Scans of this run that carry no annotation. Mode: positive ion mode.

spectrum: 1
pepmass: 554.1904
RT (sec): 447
(181.0851;10000)
(182.0888;940)
(232.0962;1571)
(291.0752;1697)
(306.0829;1664)
(339.0627;393)
(354.0859;5698)
(355.0878;617)
(356.0827;425)
(370.0620;569)
(479.1512;379)
(480.1585;561)
(522.1648;707)
(554.1902;5967)
END

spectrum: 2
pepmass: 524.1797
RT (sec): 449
(181.0855;6133)
(182.0889;598)
(232.0964;1127)
(261.0649;1099)
(276.0720;321)
(309.0522;1225)
(324.0759;10000)
(325.0777;1055)
(326.0721;612)
(492.1549;475)
(524.1805;7622)
END

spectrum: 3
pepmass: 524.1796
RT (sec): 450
(181.0854;6201)
(182.0891;643)
(232.0963;1066)
(261.0645;1052)
(309.0522;1157)
(324.0757;10000)
(325.0777;1011)
(326.0716;589)
(492.1537;422)
(524.1806;6924)
END

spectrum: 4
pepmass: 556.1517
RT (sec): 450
(181.0854;3423)
(182.0892;375)
(232.0965;610)
(291.0754;131)
(291.1438;219)
(306.0830;202)
(307.0524;469)
(340.0159;171)
(354.0863;513)
(370.0635;2668)
(371.0647;285)
(372.0600;294)
(419.1339;150)
(433.1631;452)
(447.1790;527)
(465.1359;990)
(466.1378;186)
(479.1515;1643)
(480.1588;2668)
(481.1602;571)
(482.1591;202)
(494.1347;135)
(497.1066;130)
(527.1551;693)
(528.1577;169)
(538.1405;348)
(554.1901;733)
(556.1523;10000)
END

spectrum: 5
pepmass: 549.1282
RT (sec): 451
(181.0856;4241)
(182.0882;444)
(232.0958;489)
(291.1448;515)
(347.0638;551)
(363.0397;2822)
(441.1597;439)
(459.1162;1125)
(473.1315;1362)
(474.1377;2703)
(475.1405;789)
(521.1324;576)
(547.1693;616)
(549.1291;10000)
END

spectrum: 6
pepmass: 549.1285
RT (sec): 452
(181.0855;3730)
(182.0890;490)
(232.0963;683)
(291.1444;465)
(300.0292;484)
(347.0642;359)
(363.0402;2404)
(427.1457;476)
(441.1578;549)
(459.1143;920)
(473.1324;1447)
(474.1370;2244)
(475.1380;617)
(521.1354;898)
(549.1287;10000)
END

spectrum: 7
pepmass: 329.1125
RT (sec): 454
(81.0690;331)
(225.1109;405)
(252.1020;336)
(253.1061;8965)
(254.1098;10000)
(255.1123;850)
(264.0948;836)
(282.1050;1037)
(311.1031;3872)
(312.1035;394)
(329.1138;7271)
END

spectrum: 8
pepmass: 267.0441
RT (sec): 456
(75.0165;878)
(90.0038;788)
(105.0270;1298)
(118.0308;2086)
(134.0066;365)
(134.0248;646)
(147.0288;2693)
(150.0034;733)
(158.0714;1381)
(161.0443;312)
(162.0525;690)
(176.0269;1664)
(177.0335;624)
(179.0010;1564)
(187.0695;775)
(190.0425;568)
(191.0501;2449)
(194.0243;662)
(205.0267;1591)
(208.0006;1062)
(220.0490;4299)
(223.0229;1212)
(238.0470;1135)
(253.9834;355)
(267.0446;10000)
END

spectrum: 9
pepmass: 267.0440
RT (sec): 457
(75.0170;1231)
(88.0374;418)
(90.0041;1473)
(105.0274;1818)
(118.0307;3394)
(131.0347;442)
(134.0077;413)
(134.0250;944)
(144.0554;595)
(147.0294;3953)
(150.0029;1201)
(157.0587;592)
(158.0709;2202)
(162.0002;714)
(162.0514;534)
(176.0271;2576)
(177.0343;839)
(179.0013;3018)
(187.0695;1042)
(190.0438;644)
(191.0493;2778)
(194.0238;785)
(205.0263;1718)
(207.9998;1312)
(220.0492;3943)
(223.0233;886)
(238.0471;1102)
(267.0447;10000)
END

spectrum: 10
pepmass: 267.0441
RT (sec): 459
(75.0173;1011)
(88.9969;447)
(90.0041;1816)
(105.0273;2258)
(118.0304;3574)
(129.0720;449)
(134.0075;475)
(134.0255;1013)
(144.0548;641)
(147.0289;4585)
(150.0034;1080)
(158.0710;2664)
(161.0450;449)
(161.9986;686)
(162.0510;751)
(176.0268;2573)
(177.0344;883)
(179.0013;3374)
(187.0687;1288)
(190.0424;667)
(191.0489;2974)
(194.0245;460)
(205.0256;1794)
(207.9994;1357)
(220.0497;4082)
(223.0238;1284)
(238.0469;1469)
(267.0446;10000)
END

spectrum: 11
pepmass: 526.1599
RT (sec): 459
(123.0658;3247)
(144.0371;370)
(150.0030;331)
(173.0361;310)
(181.0857;3674)
(182.0900;394)
(188.0181;2009)
(206.0284;1284)
(207.0237;9253)
(209.0195;330)
(220.9979;325)
(230.1163;449)
(232.0965;422)
(236.0223;1104)
(245.1032;624)
(261.0650;546)
(261.0985;670)
(275.1128;725)
(291.1452;10000)
(292.1478;1338)
(309.0516;649)
(324.0765;4548)
(325.0788;647)
(326.0727;563)
(524.1802;3850)
(526.1611;9863)
END

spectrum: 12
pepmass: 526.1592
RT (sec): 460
(123.0661;3855)
(144.0379;308)
(150.0029;430)
(173.0365;461)
(181.0851;2124)
(182.0891;420)
(188.0179;2583)
(206.0280;1527)
(207.0236;10000)
(208.0274;397)
(209.0203;550)
(230.1168;660)
(236.0220;875)
(245.1034;424)
(258.1101;314)
(261.0980;1025)
(275.1125;630)
(276.1212;366)
(291.1446;9541)
(292.1476;1519)
(309.0515;403)
(324.0761;1989)
(325.0783;395)
(326.0731;305)
(495.0898;321)
(524.1807;1481)
(526.1595;7100)
END

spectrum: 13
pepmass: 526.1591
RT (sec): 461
(123.0661;3760)
(150.0037;620)
(173.0359;531)
(181.0856;2406)
(188.0184;2839)
(206.0277;1677)
(207.0235;10000)
(208.0262;383)
(209.0192;490)
(230.1152;529)
(232.0956;382)
(236.0219;1003)
(245.1019;602)
(258.1086;394)
(261.0988;664)
(275.1143;679)
(291.1452;9326)
(292.1482;1570)
(309.0524;356)
(324.0759;2175)
(325.0785;379)
(326.0722;446)
(431.1287;451)
(477.1342;1025)
(480.1276;359)
(495.0916;1248)
(524.1798;1462)
(526.1572;7188)
END

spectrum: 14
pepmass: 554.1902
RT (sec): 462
(181.0855;8403)
(182.0881;748)
(232.0973;1273)
(253.1779;388)
(291.0763;1094)
(305.0737;296)
(306.0824;1021)
(339.0637;370)
(354.0865;6343)
(355.0905;775)
(356.0826;380)
(370.0645;462)
(465.1363;296)
(479.1517;414)
(480.1595;323)
(492.1219;358)
(508.1493;529)
(522.1618;575)
(524.1479;552)
(554.1912;10000)
END

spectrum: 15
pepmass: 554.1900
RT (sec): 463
(181.0853;7979)
(182.0896;810)
(201.0778;320)
(232.0959;1197)
(253.1778;342)
(291.0766;999)
(305.0756;357)
(306.0835;1240)
(339.0616;523)
(354.0862;6328)
(355.0887;711)
(356.0836;430)
(480.1571;306)
(492.1197;380)
(494.1348;478)
(508.1505;331)
(522.1650;688)
(524.1448;482)
(554.1904;10000)
END

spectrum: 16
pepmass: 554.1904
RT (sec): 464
(181.0850;7632)
(182.0890;675)
(232.0963;1697)
(253.1778;378)
(291.0755;988)
(306.0843;1005)
(339.0627;384)
(354.0865;6235)
(355.0878;620)
(356.0804;578)
(370.0646;370)
(521.1567;693)
(522.1639;696)
(554.1904;10000)
END

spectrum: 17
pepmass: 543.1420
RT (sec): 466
(245.0778;10000)
(246.0131;615)
(246.0805;1298)
(321.0518;3792)
(541.1642;522)
END

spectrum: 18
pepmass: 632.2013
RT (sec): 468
(91.0537;1455)
(105.0331;1978)
(123.0661;1188)
(246.0934;1020)
(258.0267;309)
(276.0499;388)
(278.0662;677)
(279.0726;616)
(291.1445;10000)
(292.1470;1625)
(295.0550;1105)
(342.0641;4880)
(343.0678;416)
(632.2019;7373)
END

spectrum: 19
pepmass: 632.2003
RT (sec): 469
(91.0539;1085)
(105.0331;1726)
(123.0662;952)
(246.0938;740)
(276.0510;417)
(278.0652;461)
(279.0734;485)
(291.0745;332)
(291.1447;10000)
(292.1474;1393)
(295.0560;685)
(342.0635;4158)
(343.0670;569)
(344.0609;340)
(632.2009;6587)
END

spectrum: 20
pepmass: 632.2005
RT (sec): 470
(91.0537;1188)
(105.0328;1661)
(123.0661;901)
(246.0932;762)
(276.0494;450)
(278.0655;404)
(279.0728;522)
(291.0735;305)
(291.1445;10000)
(292.1473;1425)
(295.0552;684)
(342.0635;4299)
(343.0664;455)
(344.0607;331)
(632.2009;7051)
END

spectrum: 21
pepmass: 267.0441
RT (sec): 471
(75.0166;1094)
(90.0037;1414)
(105.0273;1836)
(118.0308;2798)
(131.0347;453)
(134.0081;366)
(134.0255;817)
(144.0548;425)
(147.0291;3665)
(150.0024;883)
(158.0711;1921)
(161.0437;366)
(162.0003;505)
(162.0511;485)
(176.0271;2339)
(177.0342;790)
(179.0010;3154)
(180.0126;425)
(187.0687;745)
(190.0439;776)
(191.0495;2920)
(194.0239;676)
(205.0256;1613)
(207.9994;1235)
(220.0492;4243)
(223.0235;1156)
(238.0461;1305)
(267.0444;10000)
END

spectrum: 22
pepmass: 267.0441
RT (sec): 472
(75.0168;984)
(88.9969;471)
(90.0039;1676)
(105.0274;2321)
(118.0304;3455)
(132.0437;461)
(134.0088;493)
(134.0266;889)
(144.0549;465)
(147.0291;3740)
(148.0363;483)
(150.0025;1161)
(158.0710;2382)
(161.9995;699)
(162.0523;515)
(176.0271;2489)
(177.0324;950)
(179.0011;3188)
(187.0686;1085)
(190.0434;811)
(191.0495;2996)
(194.0239;583)
(205.0259;1566)
(208.0000;1401)
(220.0492;4138)
(223.0224;1108)
(238.0462;1593)
(267.0441;10000)
END

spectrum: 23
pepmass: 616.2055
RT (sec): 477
(105.0329;2070)
(123.0655;809)
(232.0784;507)
(246.0927;399)
(248.0216;4641)
(250.0180;302)
(278.0647;976)
(279.0730;1975)
(291.1450;10000)
(292.1482;1309)
(326.0693;2859)
(614.1863;426)
(616.2051;6172)
END

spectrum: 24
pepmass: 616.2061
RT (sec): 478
(105.0327;1860)
(123.0658;1035)
(232.0763;372)
(248.0214;4724)
(278.0656;1046)
(279.0723;1758)
(291.1440;10000)
(292.1470;1453)
(326.0684;3125)
(616.2051;5454)
END

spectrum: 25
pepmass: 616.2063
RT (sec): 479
(105.0328;2006)
(123.0660;854)
(248.0220;5347)
(250.0176;313)
(278.0663;1027)
(279.0734;2195)
(291.1448;10000)
(292.1480;1481)
(326.0692;3132)
(327.0724;328)
(616.2065;3945)
END

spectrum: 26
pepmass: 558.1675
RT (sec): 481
(123.0660;1234)
(176.0458;470)
(205.0441;5757)
(207.0396;434)
(219.0188;2314)
(220.0245;796)
(221.0340;653)
(234.0424;4561)
(239.0320;324)
(253.0063;1814)
(268.0300;5947)
(269.0323;345)
(270.0251;411)
(275.1128;338)
(291.1446;10000)
(292.1481;1206)
(304.1486;435)
(556.1507;420)
(558.1680;8281)
END

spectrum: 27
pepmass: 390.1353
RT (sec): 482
(285.1334;478)
(314.1292;1310)
(328.1113;386)
(343.1277;4634)
(344.1331;598)
(345.1411;454)
(372.1256;5737)
(373.1300;373)
(390.1361;10000)
END

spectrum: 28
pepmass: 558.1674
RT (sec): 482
(123.0660;1171)
(176.0464;419)
(205.0441;5620)
(206.0462;373)
(219.0184;2379)
(220.0246;550)
(221.0345;618)
(234.0425;4829)
(253.0068;1976)
(261.0995;416)
(268.0302;5513)
(270.0267;465)
(291.1443;10000)
(292.1481;1394)
(304.1480;444)
(558.1682;7798)
END

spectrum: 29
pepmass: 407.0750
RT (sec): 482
(346.0512;7856)
(360.0674;2256)
(376.0195;534)
(391.0442;1577)
(407.0754;10000)
END

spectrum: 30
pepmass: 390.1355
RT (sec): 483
(285.1320;446)
(313.1213;333)
(314.1288;1483)
(315.1330;270)
(328.1076;479)
(343.1277;5029)
(344.1332;637)
(345.1451;695)
(371.1236;420)
(372.1259;6221)
(373.1292;432)
(390.1365;10000)
END

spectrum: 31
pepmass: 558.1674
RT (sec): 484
(123.0663;1110)
(181.0856;364)
(205.0441;5854)
(219.0195;2095)
(220.0276;689)
(221.0347;496)
(234.0426;4500)
(245.1041;387)
(253.0071;2046)
(268.0305;5298)
(270.0252;359)
(291.1454;10000)
(292.1488;1328)
(304.1486;704)
(556.1470;666)
(558.1685;7856)
END

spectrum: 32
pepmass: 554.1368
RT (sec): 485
(205.0466;384)
(234.0412;447)
(268.0292;445)
(291.1447;787)
(472.1450;436)
(474.1638;975)
(493.1077;475)
(506.1344;1378)
(524.0923;1895)
(525.0921;388)
(538.1052;685)
(554.1368;10000)
END

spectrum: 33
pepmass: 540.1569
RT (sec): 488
(431.1245;137)
(446.1493;681)
(458.1668;234)
(462.1049;169)
(464.1049;1082)
(465.1075;204)
(466.1053;133)
(476.1219;180)
(477.1284;130)
(478.1263;226)
(479.1282;306)
(480.0998;173)
(482.1148;362)
(491.1483;186)
(492.1540;1886)
(493.1569;360)
(494.1152;203)
(494.1492;165)
(496.1320;262)
(506.1156;393)
(507.1214;163)
(510.1104;3667)
(511.1127;712)
(512.1071;356)
(524.1257;1193)
(525.1317;540)
(526.1267;166)
(540.1567;10000)
END

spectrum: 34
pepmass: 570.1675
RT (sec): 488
(181.0853;9575)
(182.0893;913)
(232.0956;1580)
(307.0526;1628)
(322.0605;308)
(340.0171;514)
(370.0632;7822)
(371.0649;849)
(372.0594;691)
(538.1432;1047)
(570.1675;10000)
END

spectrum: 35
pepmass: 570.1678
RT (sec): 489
(181.0852;8872)
(182.0889;836)
(232.0963;1453)
(307.0522;1611)
(340.0170;406)
(355.0399;337)
(370.0632;7793)
(371.0654;960)
(372.0596;707)
(538.1428;1001)
(570.1675;10000)
END

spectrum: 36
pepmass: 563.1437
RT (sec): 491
(181.0850;10000)
(182.0889;807)
(232.0961;1796)
(300.0288;1501)
(363.0395;7607)
(364.0417;1328)
(365.0351;674)
(531.1183;835)
(563.1441;9790)
END

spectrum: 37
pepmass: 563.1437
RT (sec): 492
(181.0851;9399)
(182.0885;848)
(232.0962;1688)
(300.0284;1632)
(315.0351;319)
(332.9928;532)
(348.0151;331)
(363.0388;7520)
(364.0416;1318)
(365.0370;804)
(531.1191;912)
(532.1230;336)
(563.1436;10000)
END

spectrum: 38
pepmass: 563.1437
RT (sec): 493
(181.0853;9902)
(182.0886;764)
(201.0763;337)
(232.0960;1530)
(300.0285;1527)
(301.0295;301)
(332.9915;469)
(363.0394;7632)
(364.0420;1466)
(365.0378;762)
(531.1173;1016)
(532.1198;303)
(563.1439;10000)
END

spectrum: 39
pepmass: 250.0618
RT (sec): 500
(174.0680;280)
(188.0848;529)
(190.0619;342)
(190.9913;600)
(202.0596;513)
(205.0828;2932)
(206.0402;2395)
(217.0822;489)
(221.0386;504)
(235.0388;4421)
(236.0415;504)
(250.0622;10000)
END

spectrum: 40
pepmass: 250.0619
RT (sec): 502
(119.0498;309)
(174.0683;405)
(175.0767;301)
(188.0837;517)
(190.0637;521)
(190.9930;421)
(202.0598;415)
(204.0764;313)
(205.0356;223)
(205.0827;3762)
(206.0406;3157)
(206.0856;304)
(207.0432;258)
(217.0827;677)
(221.0389;278)
(234.0348;240)
(235.0389;6812)
(236.0429;613)
(237.0323;222)
(250.0623;10000)
END

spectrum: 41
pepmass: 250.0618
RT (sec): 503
(119.0495;373)
(174.0685;421)
(175.0758;230)
(188.0842;758)
(190.0639;599)
(202.0591;543)
(204.0760;257)
(205.0357;340)
(205.0824;3123)
(206.0408;3296)
(206.0851;321)
(207.0431;381)
(217.0829;770)
(221.0647;210)
(235.0390;6978)
(236.0431;619)
(237.0341;256)
(250.0626;10000)
END

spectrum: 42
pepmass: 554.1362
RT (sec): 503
(441.1819;3018)
(442.1849;383)
(460.1491;322)
(474.1618;9536)
(475.1658;1666)
(476.1595;399)
(492.1168;1014)
(507.1419;1434)
(508.1440;301)
(554.1371;10000)
END

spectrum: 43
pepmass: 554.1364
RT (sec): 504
(441.1822;3044)
(442.1861;559)
(444.1153;363)
(445.1643;371)
(474.1620;10000)
(475.1654;1718)
(476.1627;472)
(492.1182;1089)
(507.1421;999)
(554.1373;6802)
END

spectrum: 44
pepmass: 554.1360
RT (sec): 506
(441.1819;3076)
(442.1850;563)
(444.1150;363)
(445.1635;312)
(474.1620;10000)
(475.1650;1757)
(476.1618;485)
(492.1187;1083)
(507.1416;1119)
(554.1368;6543)
END

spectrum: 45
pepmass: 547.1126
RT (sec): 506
(434.1583;2532)
(435.1618;473)
(467.1378;8564)
(468.1413;1787)
(485.0948;851)
(500.1166;1241)
(547.1133;10000)
END

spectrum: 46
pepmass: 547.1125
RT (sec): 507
(406.1627;310)
(434.1588;3208)
(435.1626;583)
(437.0901;366)
(467.1385;10000)
(468.1421;2026)
(469.1414;484)
(485.0946;1026)
(500.1191;1105)
(547.1144;8037)
END

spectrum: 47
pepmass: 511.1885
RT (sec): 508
(328.1407;1388)
(329.1475;507)
(345.1426;720)
(356.1323;363)
(373.1385;528)
(374.1416;10000)
(375.1477;1229)
(511.1892;5234)
END

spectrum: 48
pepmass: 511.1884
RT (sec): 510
(327.1338;487)
(328.1404;1182)
(329.1481;470)
(345.1425;812)
(373.1391;541)
(374.1413;10000)
(375.1466;1376)
(511.1881;5205)
END

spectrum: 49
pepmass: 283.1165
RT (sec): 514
(91.0536;1384)
(105.0272;479)
(119.0485;10000)
(120.0499;1150)
(129.0542;300)
(134.0256;806)
(159.0735;385)
(188.0733;371)
(191.0460;435)
(205.0622;304)
(220.0450;624)
(235.0681;857)
(283.1155;318)
END

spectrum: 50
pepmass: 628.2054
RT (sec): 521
(181.0853;6987)
(182.0884;573)
(232.0973;1259)
(365.0917;1115)
(428.1024;6572)
(429.1033;1037)
(430.0988;493)
(596.1811;738)
(628.2054;10000)
END

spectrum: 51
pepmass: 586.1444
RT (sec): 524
(181.0856;908)
(370.0636;814)
(506.1703;2050)
(507.1717;421)
(509.1011;327)
(524.1267;10000)
(525.1290;1924)
(526.1248;1018)
(539.1509;883)
(586.1449;9404)
END

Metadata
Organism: Burkholderia cenocepacia
MS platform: impact II
Method: positive mode, impact II
Strain: J2315
Extract: ethyl acetate
Genotype: wild type
Medium: M9 minimal medium
Data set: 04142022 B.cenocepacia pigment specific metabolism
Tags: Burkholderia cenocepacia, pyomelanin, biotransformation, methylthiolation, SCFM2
